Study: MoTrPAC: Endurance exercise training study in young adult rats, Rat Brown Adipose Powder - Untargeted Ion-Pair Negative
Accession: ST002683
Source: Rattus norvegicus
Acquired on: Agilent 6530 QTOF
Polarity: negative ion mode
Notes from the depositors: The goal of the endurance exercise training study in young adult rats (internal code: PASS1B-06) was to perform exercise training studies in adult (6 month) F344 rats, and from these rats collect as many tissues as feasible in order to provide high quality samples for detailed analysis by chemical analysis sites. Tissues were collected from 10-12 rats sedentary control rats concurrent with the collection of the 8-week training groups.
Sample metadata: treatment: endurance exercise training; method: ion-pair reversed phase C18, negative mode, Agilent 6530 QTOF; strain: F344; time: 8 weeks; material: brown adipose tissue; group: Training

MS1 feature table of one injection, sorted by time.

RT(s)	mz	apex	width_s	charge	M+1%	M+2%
748	924.126	4.0e3	7	1	27	-
748	748.153	2.7e3	6	-	-	-
748	1009.103	2.6e3	7	1	29	-
748	1179.058	2.5e3	6	-	-	-
748	918.111	2.4e3	6	-	-	-
748	1003.087	2.3e3	7	-	-	-
748	529.028	2.1e3	10	-	-	-
748	833.131	2.0e3	7	-	-	-
748	754.170	1.8e3	7	-	-	-
749	1094.080	2.3e3	6	1	33	-
749	503.024	1.9e3	4	-	-	-
750	499.006	2.3e3	9	-	-	-
750	485.027	2.0e3	12	-	-	-
752	487.018	1.8e3	8	-	-	-
753	509.036	2.6e3	8	-	-	-
753	573.039	2.2e3	8	-	-	-
753	517.019	2.1e3	9	-	-	-
754	341.004	2.0e3	11	-	-	-
755	905.747	3.3e3	47	-	-	-
755	294.984	2.5e3	8	-	-	-
755	557.027	2.5e3	7	-	-	-
755	62.987	2.4e3	11	-	-	-
755	383.014	2.2e3	12	-	-	-
755	483.022	2.1e3	24	-	-	-
755	467.018	2.0e3	7	-	-	-
755	447.027	2.0e3	13	-	-	-
755	511.021	1.9e3	15	-	-	-
756	641.033	2.8e3	10	-	-	-
756	451.026	2.1e3	11	-	-	-
756	671.030	2.0e3	12	-	-	-
756	473.025	1.9e3	16	-	-	-
757	467.011	2.0e3	14	-	-	-
757	429.025	1.8e3	24	-	-	-
758	387.025	2.1e3	26	-	-	-
758	603.029	1.9e3	14	-	-	-
759	514.283	3.1e3	11	1	34	-
759	597.246	2.7e3	6	1	41	-
759	415.016	2.3e3	14	-	-	-
759	682.223	2.2e3	4	-	-	-
759	669.029	2.2e3	11	-	-	-
759	760.477	2.0e3	6	-	-	-
760	454.052	3.3e3	5	-	-	-
760	484.376	2.6e3	6	-	-	-
760	645.027	2.2e3	10	-	-	-
760	643.032	2.1e3	12	-	-	-
761	581.018	2.9e3	11	-	-	-
761	535.027	2.5e3	10	-	-	-
761	635.039	2.0e3	7	1	50	-
761	453.020	2.0e3	22	-	-	-
761	385.013	1.9e3	24	-	-	-
762	405.015	2.9e3	47	-	-	-
762	449.013	2.7e3	17	1	35	-
762	553.036	2.3e3	9	-	-	-
762	411.011	2.0e3	20	-	-	-
762	305.021	1.9e3	20	-	-	-
763	387.016	2.2e3	6	-	-	-
763	532.031	2.1e3	11	-	-	-
763	507.031	1.9e3	16	1	47	-
763	371.013	1.9e3	8	-	-	-
763	489.028	1.9e3	20	-	-	-
764	307.001	2.0e3	24	-	-	-
765	423.010	3.1e3	64	-	-	-
765	329.193	2.6e3	5	-	-	-
765	443.019	2.2e3	15	-	-	-
765	343.261	2.0e3	14	-	-	-
765	401.013	1.9e3	7	-	-	-
766	330.194	3.5e3	5	-	-	-
766	525.024	3.3e3	21	-	-	-
766	639.033	3.2e3	17	-	-	-
766	597.026	2.8e3	4	-	-	-
766	501.025	2.8e3	24	-	-	-
766	393.189	2.3e3	5	-	-	-
766	392.187	2.1e3	5	-	-	-
767	505.022	3.1e3	9	-	-	-
767	475.025	2.5e3	11	-	-	-
767	697.037	2.0e3	10	-	-	-
768	499.017	3.7e3	23	-	-	-
768	461.023	2.9e3	31	-	-	-
768	685.037	2.7e3	19	-	-	-
768	681.037	2.2e3	8	-	-	-
768	363.005	2.2e3	48	-	-	-
769	665.035	2.6e3	21	-	-	-
769	628.032	1.9e3	21	-	-	-
770	463.021	2.7e3	34	-	-	-
770	433.019	2.3e3	13	-	-	-
770	409.009	2.1e3	27	-	-	-
770	415.016	2.0e3	11	-	-	-
771	864.180	3.4e3	7	-	-	-
771	583.026	3.3e3	19	-	-	-
771	479.027	2.6e3	18	-	-	-
772	437.019	2.8e3	19	-	-	-
772	521.030	2.5e3	6	-	-	-
772	299.001	2.1e3	8	-	-	-
772	747.040	2.1e3	13	-	-	-
772	377.007	1.8e3	22	-	-	-
773	513.023	4.3e3	48	-	-	-
773	425.339	2.2e3	6	-	-	-
773	387.012	2.2e3	8	-	-	-
773	431.287	2.1e3	8	-	-	-
774	100.934	3.2e3	69	-	-	-
774	731.033	3.0e3	10	-	-	-
774	447.021	2.6e3	34	-	-	-
774	735.035	2.5e3	18	-	-	-
774	429.010	2.4e3	12	-	-	-
774	400.246	2.2e3	5	-	-	-
774	753.045	2.2e3	6	-	-	-
774	371.010	1.9e3	8	-	-	-
774	395.014	1.9e3	21	-	-	-
775	521.025	3.8e3	25	-	-	-
775	497.026	3.4e3	24	-	-	-
775	571.028	3.1e3	9	-	-	-
775	429.020	2.4e3	10	-	-	-
775	359.001	2.2e3	33	-	-	-
775	413.015	2.0e3	9	-	-	-
775	610.043	1.9e3	15	-	-	-
776	539.033	3.1e3	13	-	-	-
776	697.044	2.5e3	9	-	-	-
777	401.339	4.1e3	4	-	-	-
777	475.021	3.7e3	12	-	-	-
777	441.005	3.7e3	18	-	-	-
777	511.026	3.5e3	14	-	-	-
777	495.026	3.2e3	32	-	-	-
777	401.006	2.8e3	16	-	-	-
777	417.011	2.0e3	22	-	-	-
777	534.026	1.8e3	20	-	-	-
778	501.028	4.2e3	23	-	-	-
778	115.921	3.4e3	37	-	-	-
778	703.043	3.4e3	17	-	-	-
778	467.019	3.3e3	24	-	-	-
778	387.021	2.6e3	11	-	-	-
778	417.016	2.4e3	17	-	-	-
778	544.036	2.1e3	13	-	-	-
778	538.026	1.9e3	9	-	-	-
778	385.009	1.8e3	14	-	-	-
779	541.032	4.0e3	25	-	-	-
779	437.020	3.5e3	6	-	-	-
779	630.028	2.2e3	7	-	-	-
779	634.034	2.2e3	15	-	-	-
779	399.014	2.0e3	52	-	-	-
780	558.329	6.9e3	6	1	37	-
780	595.028	6.1e3	67	-	-	-
780	389.005	2.2e3	35	-	-	-
780	373.008	2.0e3	22	-	-	-
781	481.020	3.2e3	40	-	-	-
781	555.354	2.7e3	4	-	-	-
781	801.039	2.4e3	13	-	-	-
781	938.141	2.3e3	8	-	-	-
781	377.000	2.1e3	11	-	-	-
781	389.010	1.8e3	22	-	-	-
782	455.016	4.4e3	50	-	-	-
782	555.030	3.8e3	26	1	50	-
782	499.022	3.7e3	19	-	-	-
782	483.017	3.5e3	8	1	41	-
782	428.276	3.2e3	7	-	-	-
782	451.020	3.0e3	24	-	-	-
782	395.009	2.3e3	19	-	-	-
782	634.045	2.1e3	9	-	-	-
782	590.038	2.0e3	8	-	-	-
782	831.041	2.0e3	17	-	-	-
782	646.033	2.0e3	7	-	-	-
783	509.022	3.7e3	8	-	-	-
783	683.044	3.7e3	15	-	-	-
783	743.040	2.6e3	22	1	46	-
783	606.043	2.0e3	30	-	-	-
783	861.046	1.9e3	15	-	-	-
783	566.033	1.9e3	31	-	-	-
783	574.025	1.8e3	14	-	-	-
784	533.025	4.6e3	52	-	-	-
784	647.034	3.5e3	23	-	-	-
784	437.014	3.3e3	13	-	-	-
784	688.044	2.8e3	17	-	-	-
784	419.011	2.5e3	28	-	-	-
784	775.048	2.4e3	8	-	-	-
784	544.026	2.3e3	17	-	-	-
784	415.011	2.2e3	31	-	-	-
784	516.023	2.2e3	45	-	-	-
784	680.046	2.1e3	9	-	-	-
784	664.039	2.0e3	13	-	-	-
785	559.028	4.6e3	31	-	-	-
785	501.016	4.3e3	31	-	-	-
785	471.016	3.5e3	29	-	-	-
785	731.045	3.2e3	17	-	-	-
785	449.018	3.0e3	44	-	-	-
785	743.033	2.8e3	8	-	-	-
785	343.260	2.5e3	6	-	-	-
785	797.057	2.3e3	10	-	-	-
786	531.021	4.9e3	63	-	-	-
786	143.108	4.9e3	5	-	-	-
786	511.025	3.6e3	8	1	45	-
786	332.183	3.5e3	4	-	-	-
786	765.040	3.0e3	17	-	-	-
786	489.022	2.9e3	43	-	-	-
786	542.333	2.5e3	4	-	-	-
786	411.014	1.9e3	23	-	-	-
786	425.013	1.9e3	6	-	-	-
786	369.006	1.9e3	15	-	-	-
786	899.038	1.8e3	4	-	-	-
787	385.271	5.9e3	5	-	-	-
787	515.022	4.6e3	19	-	-	-
787	517.020	4.3e3	33	-	-	-
787	631.034	4.2e3	11	-	-	-
787	687.045	4.0e3	15	-	-	-
787	553.030	4.0e3	36	1	50	-
787	479.017	3.7e3	40	1	36	-
787	797.046	2.9e3	19	-	-	-
787	383.010	2.6e3	41	-	-	-
787	514.026	2.3e3	47	-	-	-
787	427.012	2.3e3	4	-	-	-
787	576.029	2.2e3	13	-	-	-
787	618.031	2.0e3	21	-	-	-
788	251.096	7.0e3	5	-	-	-
788	551.027	6.1e3	49	-	-	-
788	577.029	5.8e3	65	1	44	-
788	469.024	4.9e3	37	-	-	-
788	473.010	4.7e3	52	-	-	-
788	591.033	4.7e3	45	-	-	-
788	557.029	4.5e3	51	-	-	-
788	541.026	4.1e3	11	1	45	-
788	737.037	3.7e3	21	-	-	-
788	493.023	3.5e3	31	-	-	-
788	451.012	2.8e3	19	-	-	-
788	475.016	2.8e3	6	-	-	-
788	403.010	2.3e3	44	-	-	-
788	393.002	2.2e3	32	-	-	-
788	826.028	1.9e3	8	-	-	-
788	560.029	1.9e3	12	-	-	-
789	603.036	4.6e3	35	-	-	-
789	571.034	4.6e3	22	-	-	-
789	665.035	4.4e3	12	-	-	-
789	497.019	4.3e3	38	-	-	-
789	779.043	3.7e3	20	-	-	-
789	381.005	3.1e3	48	-	-	-
789	457.013	2.7e3	19	-	-	-
789	620.034	2.3e3	8	-	-	-
789	676.038	2.3e3	13	-	-	-
789	558.327	2.2e3	4	-	-	-
789	532.023	2.2e3	32	-	-	-
789	867.039	2.2e3	9	-	-	-
789	899.053	1.9e3	5	-	-	-
790	561.029	5.1e3	50	-	-	-
790	567.022	4.9e3	47	-	-	-
790	543.025	4.5e3	63	-	-	-
790	527.024	3.9e3	27	-	-	-
790	453.011	3.9e3	19	-	-	-
790	421.013	3.2e3	32	-	-	-
790	401.003	3.1e3	24	-	-	-
790	628.039	2.8e3	20	-	-	-
790	407.007	2.5e3	38	-	-	-
790	536.020	2.4e3	25	-	-	-
790	236.105	1.9e3	5	-	-	-
791	519.024	5.7e3	38	-	-	-
791	621.035	5.4e3	55	-	-	-
791	625.034	5.1e3	47	-	-	-
791	637.037	5.0e3	19	-	-	-
791	378.153	4.9e3	4	-	-	-
791	731.035	3.8e3	13	-	-	-
791	833.045	3.2e3	22	-	-	-
791	375.178	2.9e3	5	-	-	-
791	827.041	2.7e3	23	-	-	-
791	813.038	2.4e3	15	1	72	-
791	391.002	2.4e3	24	-	-	-
791	855.049	2.3e3	20	-	-	-
791	658.045	2.3e3	11	-	-	-
791	640.037	2.3e3	24	-	-	-
792	545.025	5.3e3	70	-	-	-
792	547.029	4.7e3	41	-	-	-
792	541.020	4.6e3	24	-	-	-
792	485.016	4.1e3	59	-	-	-
792	789.035	3.0e3	21	1	49	-
792	582.024	2.8e3	33	-	-	-
792	435.012	2.8e3	56	-	-	-
792	441.011	2.8e3	9	-	-	-
792	429.008	2.4e3	6	-	-	-
792	590.031	2.3e3	9	-	-	-
792	558.033	2.1e3	26	-	-	-
792	409.005	2.1e3	7	-	-	-
792	911.033	2.0e3	22	-	-	-
792	895.060	1.9e3	50	-	-	-
793	565.033	5.5e3	31	-	-	-
793	599.024	5.5e3	53	-	-	-
793	483.015	4.5e3	17	-	-	-
793	539.019	4.4e3	59	-	-	-
793	602.031	3.4e3	29	-	-	-
793	461.017	3.0e3	23	-	-	-
793	507.024	2.9e3	30	-	-	-
793	368.997	2.7e3	14	-	-	-
793	562.031	2.5e3	34	-	-	-
793	861.056	2.5e3	48	-	-	-
793	427.007	2.4e3	16	-	-	-
793	546.036	2.2e3	16	-	-	-
793	857.050	2.2e3	20	-	-	-
793	728.035	2.1e3	8	-	-	-
793	877.047	2.1e3	26	-	-	-
793	373.004	1.9e3	12	-	-	-
794	505.014	6.0e3	44	-	-	-
794	609.032	5.0e3	70	-	-	-
794	641.035	5.0e3	67	-	-	-
794	685.039	4.6e3	55	-	-	-
794	553.018	4.4e3	31	-	-	-
794	588.026	3.0e3	54	-	-	-
794	570.025	2.8e3	41	-	-	-
794	552.031	2.4e3	20	-	-	-
794	676.049	2.2e3	6	-	-	-
794	374.996	2.1e3	23	-	-	-
794	620.043	1.9e3	22	-	-	-
795	537.020	6.5e3	44	-	-	-
795	487.020	6.2e3	47	-	-	-
795	563.026	5.9e3	43	1	36	95
795	589.034	5.5e3	43	-	-	-
795	627.032	5.4e3	70	-	-	-
795	499.017	3.9e3	27	1	50	-
795	463.013	3.5e3	30	-	-	-
795	493.016	3.2e3	25	-	-	-
795	851.043	2.5e3	22	-	-	-
795	865.051	2.5e3	31	-	-	-
795	572.030	2.2e3	22	-	-	-
796	643.034	5.4e3	55	-	-	-
796	681.031	5.4e3	58	-	-	-
796	529.021	5.0e3	29	-	-	-
796	873.051	2.1e3	29	-	-	-
796	730.040	2.1e3	25	-	-	-
796	357.003	2.0e3	37	-	-	-
796	405.005	1.9e3	19	-	-	-
797	555.017	6.6e3	38	1	30	-
797	611.031	6.0e3	46	-	-	-
797	657.036	5.6e3	59	-	-	-
797	605.034	5.6e3	30	1	50	92
797	703.042	5.2e3	37	-	-	-
797	575.029	5.0e3	55	-	-	-
797	535.018	4.1e3	61	-	-	-
797	481.014	3.4e3	23	-	-	-
797	449.008	2.6e3	8	-	-	-
797	640.033	2.6e3	10	-	-	-
797	348.993	2.5e3	13	-	-	-
797	421.008	2.4e3	21	-	-	-
797	714.037	2.1e3	22	-	-	-
797	740.038	2.1e3	7	-	-	-
797	391.005	2.0e3	13	-	-	-
797	871.053	2.0e3	16	-	-	-
798	569.025	7.2e3	48	-	-	-
798	673.038	4.8e3	61	-	-	-
798	823.048	3.6e3	58	-	-	-
798	610.034	3.0e3	45	-	-	-
798	620.035	2.7e3	8	-	-	-
798	867.052	2.5e3	9	-	-	-
798	425.002	2.4e3	40	-	-	-
798	534.023	2.2e3	33	-	-	-
798	756.050	1.9e3	9	-	-	-
799	803.048	3.8e3	45	-	-	-
799	433.009	2.9e3	23	-	-	-
799	855.055	2.8e3	27	-	-	-
799	622.040	2.5e3	59	-	-	-
799	891.055	2.1e3	28	-	-	-
799	883.054	2.1e3	34	-	-	-
799	834.050	2.0e3	30	-	-	-
800	583.030	6.5e3	45	-	-	-
800	631.026	6.1e3	61	-	-	-
800	563.021	4.8e3	27	1	48	-
800	767.047	4.4e3	34	-	-	-
800	496.304	1.9e3	7	-	-	-
801	615.031	6.2e3	52	-	-	-
801	647.034	5.8e3	52	-	-	-
801	579.030	5.7e3	39	-	-	-
801	629.034	5.5e3	48	-	-	-
801	649.029	5.1e3	45	-	-	-
801	839.044	3.0e3	27	-	-	-
801	441.007	2.9e3	16	-	-	-
801	419.000	2.9e3	36	-	-	-
801	550.019	2.6e3	60	-	-	-
801	836.043	2.2e3	9	-	-	-
802	619.027	7.2e3	53	-	-	-
802	593.027	4.8e3	17	-	-	-
802	495.011	3.9e3	21	-	-	-
802	736.055	3.0e3	6	-	-	-
802	566.025	2.6e3	37	-	-	-
802	443.006	2.6e3	13	-	-	-
802	590.038	2.6e3	7	-	-	-
802	546.023	2.4e3	14	-	-	-
802	718.042	2.3e3	14	-	-	-
802	857.064	2.3e3	6	1	58	-
802	558.025	2.0e3	17	-	-	-
803	587.024	6.7e3	50	-	-	-
803	547.020	5.4e3	27	-	-	-
803	653.036	4.8e3	60	-	-	-
803	753.044	4.6e3	53	-	-	-
803	777.042	4.3e3	51	-	-	-
803	491.005	4.3e3	22	1	30	-
803	571.025	4.0e3	34	-	-	-
803	795.047	3.9e3	49	-	-	-
803	521.015	3.9e3	21	-	-	-
803	503.017	3.8e3	59	-	-	-
803	489.012	3.3e3	30	-	-	-
803	670.042	3.3e3	19	-	-	-
803	869.061	3.0e3	61	-	-	-
803	453.009	2.9e3	15	-	-	-
803	437.007	2.7e3	15	-	-	-
803	439.010	2.7e3	34	-	-	-
803	853.058	2.6e3	6	-	-	-
803	568.021	2.5e3	50	-	-	-
803	893.057	2.2e3	37	-	-	-
